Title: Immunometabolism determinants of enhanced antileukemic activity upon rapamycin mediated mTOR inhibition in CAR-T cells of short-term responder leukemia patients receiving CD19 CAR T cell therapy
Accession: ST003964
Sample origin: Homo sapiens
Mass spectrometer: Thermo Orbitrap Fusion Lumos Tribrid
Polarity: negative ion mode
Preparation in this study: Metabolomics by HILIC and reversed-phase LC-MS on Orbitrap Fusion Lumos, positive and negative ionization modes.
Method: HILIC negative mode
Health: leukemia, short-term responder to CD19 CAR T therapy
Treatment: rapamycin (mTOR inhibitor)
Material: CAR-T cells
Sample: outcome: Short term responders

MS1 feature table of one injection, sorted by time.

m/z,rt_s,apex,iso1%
225.062,716,1.7e5,-
125.024,716,1.1e5,-
99.009,716,1.1e5,-
359.120,716,6.9e4,-
221.012,716,6.8e4,-
141.023,716,6.2e4,-
269.088,716,6.0e4,-
159.030,716,4.9e4,-
119.035,717,6.4e5,-
253.086,718,4.6e5,8
101.024,718,2.6e5,-
114.020,718,2.0e5,-
209.060,718,1.1e5,-
335.090,718,6.1e4,-
152.986,718,5.6e4,-
278.998,718,4.9e4,-
94.981,718,2.1e5,-
311.110,718,1.9e5,12
299.097,719,1.6e5,9
188.056,719,6.3e4,-
258.071,719,2.5e5,8
136.991,719,5.7e4,-
251.005,720,8.6e4,-
285.082,720,6.0e5,8
295.052,720,1.4e5,-
189.005,720,7.2e4,-
377.056,720,5.6e4,-
246.987,720,5.5e4,-
367.085,720,5.3e4,-
280.104,721,7.7e4,-
114.020,721,3.6e5,6
252.978,721,1.1e5,-
195.051,721,9.1e4,-
305.012,722,4.6e5,11
368.084,722,3.3e5,10
382.989,722,1.2e5,18
95.025,722,9.9e4,-
272.007,722,5.5e4,-
296.052,722,5.0e5,8
388.014,722,1.4e5,15
378.055,722,1.2e5,-
451.087,722,1.1e5,-
182.022,722,9.5e4,-
334.008,722,7.8e4,-
450.088,722,5.9e4,-
465.991,722,5.9e4,-
140.012,722,5.4e4,-
364.978,722,4.6e4,-
289.035,722,4.5e4,-
133.051,723,5.3e4,-
111.020,723,4.5e4,-
200.033,723,8.3e4,-
167.997,723,4.8e4,-
147.030,724,2.4e5,-
141.012,724,4.7e4,-
174.088,725,1.1e5,-
131.083,725,9.8e4,-
216.024,725,6.5e4,-
213.017,726,9.0e4,-
237.950,726,8.5e4,-
346.879,726,5.0e4,-
231.028,726,4.7e4,-
96.976,726,4.8e5,-
250.982,726,2.8e5,-
484.154,727,1.4e5,19
328.959,727,1.1e5,-
141.023,727,6.5e4,-
506.136,727,6.4e4,-
330.956,727,5.4e4,-
146.966,727,8.9e4,-
98.972,728,5.6e5,-
174.954,728,4.4e5,-
115.004,728,3.1e5,-
156.001,728,5.5e4,-
96.970,728,4.6e5,-
116.929,728,4.4e5,-
314.928,728,2.7e5,-
292.946,728,2.6e5,-
374.895,728,1.0e5,22
293.891,728,1.0e5,-
258.957,728,9.5e4,-
288.969,728,9.2e4,-
165.041,728,8.6e4,-
336.910,728,8.6e4,-
311.902,728,8.4e4,-
336.964,728,8.3e4,-
396.931,728,7.7e4,17
312.899,728,7.0e4,-
358.946,728,6.8e4,-
315.927,728,6.7e4,-
257.961,728,6.6e4,-
158.993,728,6.5e4,-
197.007,728,5.5e4,-
414.887,728,5.4e4,-
338.964,728,4.6e4,-
234.976,729,6.4e5,-
154.947,729,5.5e5,-
292.892,729,5.1e5,-
256.961,729,5.0e5,-
310.902,729,3.8e5,-
